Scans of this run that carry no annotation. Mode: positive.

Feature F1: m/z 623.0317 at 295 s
m/z 97.064,4; 123.079,5; 209.080,5; 221.082,10; 269.935,5; 289.946,6; 329.962,5; 331.951,7; 393.971,16; 413.977,7; 415.970,12; 455.987,12; 456.989,4; 475.993,17; 477.988,29; 478.986,6; 495.997,5; 540.006,85; 541.011,4; 558.015,25; 623.032,100

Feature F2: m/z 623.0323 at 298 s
m/z 111.080,5; 123.041,6; 137.058,8; 221.082,6; 237.115,5; 289.940,5; 292.921,6; 311.946,5; 331.955,5; 333.948,5; 335.181,5; 391.972,4; 393.968,15; 413.976,9; 415.970,7; 455.988,14; 475.995,20; 477.989,34; 540.005,100; 541.009,11; 558.019,36; 623.031,97

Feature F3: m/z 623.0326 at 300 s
m/z 123.040,5; 123.080,5; 137.056,6; 163.073,5; 221.080,6; 291.944,5; 323.146,5; 329.955,8; 331.956,5; 351.954,5; 353.954,6; 373.965,5; 393.970,20; 413.976,10; 415.969,12; 455.988,24; 475.993,20; 477.988,31; 540.005,88; 541.006,7; 558.015,38; 623.031,100

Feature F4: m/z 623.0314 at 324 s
m/z 111.081,4; 123.042,6; 137.058,5; 195.099,5; 209.077,5; 221.082,9; 268.179,4; 323.145,6; 331.953,12; 375.307,4; 393.971,18; 394.323,8; 413.978,9; 415.969,11; 455.987,15; 457.983,9; 475.989,16; 477.988,28; 540.007,93; 541.011,10; 558.016,30; 623.032,100

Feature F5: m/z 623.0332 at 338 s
m/z 123.041,9; 181.087,5; 209.079,6; 221.084,5; 291.938,5; 295.114,6; 329.957,7; 331.955,12; 351.962,9; 373.964,5; 381.186,5; 393.971,25; 413.973,9; 415.972,11; 455.988,15; 475.992,17; 477.989,35; 540.003,82; 541.004,13; 558.015,28; 620.445,5; 623.033,100

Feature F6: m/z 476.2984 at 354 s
m/z 97.064,5; 109.065,3; 123.079,6; 277.139,3; 305.173,3; 418.223,12; 419.226,3; 420.234,7; 473.335,4; 474.285,82; 476.299,100

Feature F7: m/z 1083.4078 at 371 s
m/z 123.041,3; 363.044,5; 364.050,9; 365.056,10; 366.059,3; 380.046,3; 381.051,4; 467.173,4; 579.095,8; 670.150,14; 671.148,5; 686.164,6; 688.161,100; 689.164,37; 690.170,8; 775.289,4; 776.298,11; 777.304,4; 1083.407,26

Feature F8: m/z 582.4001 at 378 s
m/z 169.049,23; 202.122,15; 203.107,9; 204.138,26; 220.134,7; 230.117,86; 231.121,12; 232.133,100; 233.136,16; 248.129,23; 258.112,16; 260.127,11; 276.123,81; 277.127,15; 278.138,12; 294.134,30; 302.103,10; 304.118,40; 305.122,8; 322.129,56; 323.131,11; 378.191,8

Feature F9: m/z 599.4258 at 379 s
m/z 123.042,13; 179.033,17; 197.078,10; 209.078,12; 230.117,57; 232.133,40; 237.110,12; 276.123,43; 277.125,11; 294.134,20; 295.151,12; 302.103,34; 304.118,14; 313.161,10; 322.127,27; 329.156,10; 332.187,11; 341.162,11; 376.174,13; 546.303,100; 547.302,20; 548.316,21

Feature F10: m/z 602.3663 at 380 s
m/z 123.041,2; 123.078,1; 137.056,1; 181.084,1; 197.076,1; 209.080,1; 237.093,1; 251.107,1; 255.122,1; 279.101,1; 295.151,1; 329.158,1; 353.173,2; 428.244,1; 472.233,1; 490.244,1; 502.317,1; 528.294,2; 546.303,13; 547.307,4; 548.317,3; 602.367,100

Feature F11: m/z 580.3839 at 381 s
m/z 97.064,16; 109.101,15; 123.041,29; 123.081,16; 137.057,15; 181.081,17; 195.099,18; 230.116,100; 231.118,17; 232.132,25; 237.106,15; 251.089,15; 258.114,16; 274.111,30; 276.123,58; 277.127,21; 294.135,15; 295.152,25; 302.102,20; 320.112,16; 323.147,23; 376.176,17

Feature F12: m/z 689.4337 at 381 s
m/z 123.041,8; 137.056,6; 179.108,4; 195.100,4; 197.078,5; 209.079,4; 237.110,5; 251.105,7; 255.122,7; 265.086,4; 279.107,4; 307.097,9; 324.122,3; 325.178,6; 329.159,8; 353.175,14; 354.180,4; 381.172,7; 385.184,5; 633.368,7; 686.456,4; 689.434,100

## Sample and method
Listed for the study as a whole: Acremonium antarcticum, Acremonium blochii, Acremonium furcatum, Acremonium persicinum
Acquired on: impact HD
Preparation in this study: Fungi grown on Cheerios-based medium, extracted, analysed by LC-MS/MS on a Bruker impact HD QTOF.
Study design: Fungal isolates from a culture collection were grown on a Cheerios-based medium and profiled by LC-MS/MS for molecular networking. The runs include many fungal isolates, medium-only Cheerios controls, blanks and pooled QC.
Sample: medium: Cheerios-based medium; method: LC-MS/MS, Bruker impact HD
Project: Metabolomic fungi samples grown on a Cheerios-based medium
Keywords: Metabolomic, fungi, Microbes, Cheerios
